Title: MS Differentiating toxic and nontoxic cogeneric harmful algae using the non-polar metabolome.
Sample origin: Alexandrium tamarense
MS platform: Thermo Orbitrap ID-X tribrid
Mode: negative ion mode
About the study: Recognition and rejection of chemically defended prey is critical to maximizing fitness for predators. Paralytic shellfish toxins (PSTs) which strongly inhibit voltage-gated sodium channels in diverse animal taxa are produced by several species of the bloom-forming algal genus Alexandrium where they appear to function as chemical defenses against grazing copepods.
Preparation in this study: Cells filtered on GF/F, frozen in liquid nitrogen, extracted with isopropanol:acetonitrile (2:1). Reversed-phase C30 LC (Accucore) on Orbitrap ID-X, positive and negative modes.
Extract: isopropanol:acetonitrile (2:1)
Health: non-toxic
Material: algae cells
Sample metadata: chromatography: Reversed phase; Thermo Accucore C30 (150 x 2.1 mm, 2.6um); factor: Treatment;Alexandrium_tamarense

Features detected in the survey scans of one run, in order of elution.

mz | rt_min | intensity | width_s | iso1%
997.555 | 4.93 | 8.6e4 | 5 | 85
370.994 | 4.93 | 7.6e4 | 57 | -
382.994 | 4.93 | 7.5e4 | 29 | -
967.508 | 4.93 | 2.1e5 | 4 | 65
738.498 | 4.93 | 1.5e5 | 5 | 43
991.631 | 4.93 | 9.6e4 | 12 | -
397.889 | 4.93 | 7.7e4 | 17 | -
578.515 | 4.93 | 7.5e4 | 4 | -
692.508 | 4.94 | 3.9e5 | 4 | 35
159.975 | 4.94 | 2.5e5 | 6 | -
1107.703 | 4.94 | 1.0e5 | 7 | 75
933.539 | 4.94 | 8.8e4 | 2 | 47
810.276 | 4.95 | 3.4e5 | 5 | 33
614.492 | 4.95 | 2.7e5 | 4 | 47
652.484 | 4.95 | 2.0e5 | 5 | -
721.468 | 4.95 | 1.8e5 | 7 | 48
960.679 | 4.95 | 9.5e4 | 4 | 58
739.516 | 4.95 | 9.2e4 | 9 | -
209.004 | 4.95 | 8.0e4 | 34 | -
983.539 | 4.96 | 1.5e5 | 5 | 86
156.981 | 4.96 | 9.5e4 | 6 | -
192.989 | 4.97 | 1.5e5 | 32 | -
981.524 | 4.97 | 8.3e4 | 3 | -
860.519 | 4.97 | 7.8e4 | 7 | -
957.524 | 4.98 | 1.0e5 | 5 | 90
569.022 | 4.98 | 8.8e4 | 39 | -
318.982 | 4.98 | 8.2e4 | 49 | -
218.989 | 4.98 | 8.0e4 | 34 | -
938.536 | 4.99 | 3.2e5 | 6 | 47
637.461 | 4.99 | 7.6e4 | 7 | -
928.507 | 4.99 | 7.6e4 | 4 | -
690.464 | 5.00 | 1.4e5 | 4 | -
1011.571 | 5.00 | 1.1e5 | 5 | 90
537.018 | 5.00 | 1.0e5 | 29 | -
501.036 | 5.00 | 1.0e5 | 6 | -
433.012 | 5.00 | 1.0e5 | 26 | -
1606.129 | 5.00 | 9.9e4 | 4 | 98
1053.660 | 5.00 | 9.2e4 | 14 | -
435.007 | 5.00 | 8.2e4 | 33 | -
692.460 | 5.00 | 8.0e4 | 4 | -
987.534 | 5.00 | 7.5e4 | 7 | -
200.998 | 5.00 | 7.4e4 | 45 | -
499.020 | 5.00 | 7.3e4 | 26 | -
650.536 | 5.00 | 7.1e4 | 7 | 54
648.521 | 5.01 | 2.0e5 | 2 | -
580.494 | 5.01 | 1.6e5 | 4 | 38
1006.523 | 5.01 | 1.2e5 | 7 | -
799.558 | 5.01 | 7.7e4 | 6 | -
807.574 | 5.01 | 7.4e4 | 13 | -
700.492 | 5.02 | 2.4e5 | 5 | 40
992.635 | 5.02 | 7.2e4 | 13 | -
299.099 | 5.03 | 3.3e5 | 34 | -
999.534 | 5.03 | 2.2e5 | 8 | 73
768.480 | 5.03 | 2.0e5 | 6 | 46
814.470 | 5.03 | 9.0e4 | 4 | 55
1091.708 | 5.03 | 8.3e4 | 8 | 69
601.029 | 5.03 | 8.2e4 | 34 | -
753.512 | 5.04 | 1.5e5 | 5 | 70
606.510 | 5.04 | 1.0e5 | 6 | 43
467.014 | 5.04 | 8.2e4 | 46 | -
727.496 | 5.04 | 8.1e4 | 8 | -
955.667 | 5.04 | 7.5e4 | 4 | 56
385.010 | 5.05 | 8.8e4 | 36 | -
579.027 | 5.05 | 7.3e4 | 46 | -
276.992 | 5.05 | 1.1e5 | 30 | -
451.002 | 5.05 | 9.4e4 | 33 | -
814.561 | 5.06 | 9.9e4 | 5 | -
1069.663 | 5.06 | 9.7e4 | 4 | 78
250.995 | 5.06 | 8.9e4 | 77 | -
351.008 | 5.06 | 8.6e4 | 6 | -
515.016 | 5.06 | 7.9e4 | 36 | -
247.000 | 5.06 | 7.4e4 | 27 | -
291.008 | 5.07 | 1.6e5 | 44 | -
241.011 | 5.07 | 1.0e5 | 32 | -
316.948 | 5.07 | 7.6e4 | 9 | -
335.013 | 5.07 | 7.4e4 | 36 | -
703.496 | 5.08 | 3.5e5 | 5 | 48
742.539 | 5.08 | 1.2e5 | 4 | 32
204.989 | 5.08 | 1.2e5 | 12 | -
855.545 | 5.08 | 1.1e5 | 5 | 53
483.009 | 5.08 | 9.1e4 | 28 | -
771.483 | 5.09 | 2.2e5 | 6 | 44
677.584 | 5.09 | 1.5e5 | 6 | 50
683.032 | 5.09 | 7.6e4 | 31 | -
787.558 | 5.10 | 3.8e5 | 5 | 51
1005.683 | 5.10 | 1.2e5 | 4 | 75
337.029 | 5.10 | 9.6e4 | 24 | -
487.020 | 5.11 | 1.3e5 | 49 | -
972.715 | 5.11 | 1.3e5 | 6 | 63
662.536 | 5.11 | 1.1e5 | 4 | 46
326.988 | 5.11 | 9.5e4 | 9 | -
383.014 | 5.11 | 8.3e4 | 14 | -
220.984 | 5.11 | 8.2e4 | 18 | -
320.998 | 5.11 | 8.0e4 | 81 | -
702.500 | 5.11 | 7.5e4 | 6 | -
716.523 | 5.11 | 7.5e4 | 8 | -
555.007 | 5.11 | 7.2e4 | 33 | -
547.059 | 5.11 | 7.1e4 | 50 | -
1173.292 | 5.12 | 2.4e5 | 4 | 100
1005.635 | 5.12 | 2.0e5 | 4 | 54
